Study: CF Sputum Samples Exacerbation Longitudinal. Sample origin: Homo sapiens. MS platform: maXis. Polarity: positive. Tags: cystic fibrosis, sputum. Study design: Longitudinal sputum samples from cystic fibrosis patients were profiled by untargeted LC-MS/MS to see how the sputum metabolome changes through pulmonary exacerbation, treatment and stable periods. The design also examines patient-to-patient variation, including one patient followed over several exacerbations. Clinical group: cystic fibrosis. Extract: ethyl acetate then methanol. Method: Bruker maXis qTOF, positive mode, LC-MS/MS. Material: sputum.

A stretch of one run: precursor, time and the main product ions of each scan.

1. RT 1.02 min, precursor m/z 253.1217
strong (>30%): 120.081
medium (5-30%): 183.916 236.951 198.923 168.927 121.086 235.943 234.949 218.937 216.937 107.047 156.923 165.031 202.943

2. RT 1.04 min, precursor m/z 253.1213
strong (>30%): 120.082
medium (5-30%): 236.947 183.915 200.933 234.944 170.966 165.909 239.939 131.049 198.925 185.906 215.955 208.039 218.938

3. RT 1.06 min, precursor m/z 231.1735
strong (>30%): 142.989 152.952 142.927 191.918 88.954 192.946 180.072 196.942 132.105 208.076 214.924 225.075 122.946 175.002

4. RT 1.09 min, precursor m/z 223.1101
strong (>30%): 120.082
medium (5-30%): 107.051 116.934 152.952 134.944 121.088 104.059 190.930 169.082 144.907 170.968 126.086 101.951 103.052

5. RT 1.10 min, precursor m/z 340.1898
strong (>30%): 110.071 278.905 295.922 274.062 319.833 289.038 138.069 302.997 177.103 250.069 272.897 239.937 321.957 102.054

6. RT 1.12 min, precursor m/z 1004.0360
strong (>30%): 943.998 944.996
medium (5-30%): 274.224 403.923 854.540 681.428 724.319 404.095 908.044 945.080 644.000 950.073 882.149 972.571

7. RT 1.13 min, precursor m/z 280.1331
strong (>30%): 175.087 136.076 91.055 172.075 200.071 182.068 131.047 120.082 119.051 141.108 183.913 107.052 157.066 216.945

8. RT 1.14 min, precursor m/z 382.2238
strong (>30%): 129.104 186.123 295.202 262.933 337.123 217.763 115.088 275.108 203.034 274.122 136.083 292.149 311.060 321.868

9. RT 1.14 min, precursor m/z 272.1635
strong (>30%): 229.155 129.106 244.936 123.030 164.076 173.057 176.924 213.947 136.980 162.116 194.008 212.036 239.943 130.061

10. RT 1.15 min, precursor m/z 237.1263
strong (>30%): 120.080 200.929 224.070 116.934 218.939
medium (5-30%): 103.052 129.103 198.934 150.985 193.958 110.072 134.944 167.999 173.930

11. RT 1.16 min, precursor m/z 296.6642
strong (>30%): 130.092 187.113 240.942 147.113 260.919 252.923 129.102 136.076 233.096 152.058 220.069 282.983 173.133 207.038

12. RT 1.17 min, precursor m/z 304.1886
strong (>30%): 159.114 160.116 245.895 286.924 156.077 227.932 294.095 263.905 221.936
medium (5-30%): 284.948 262.059 278.126 129.100 259.943
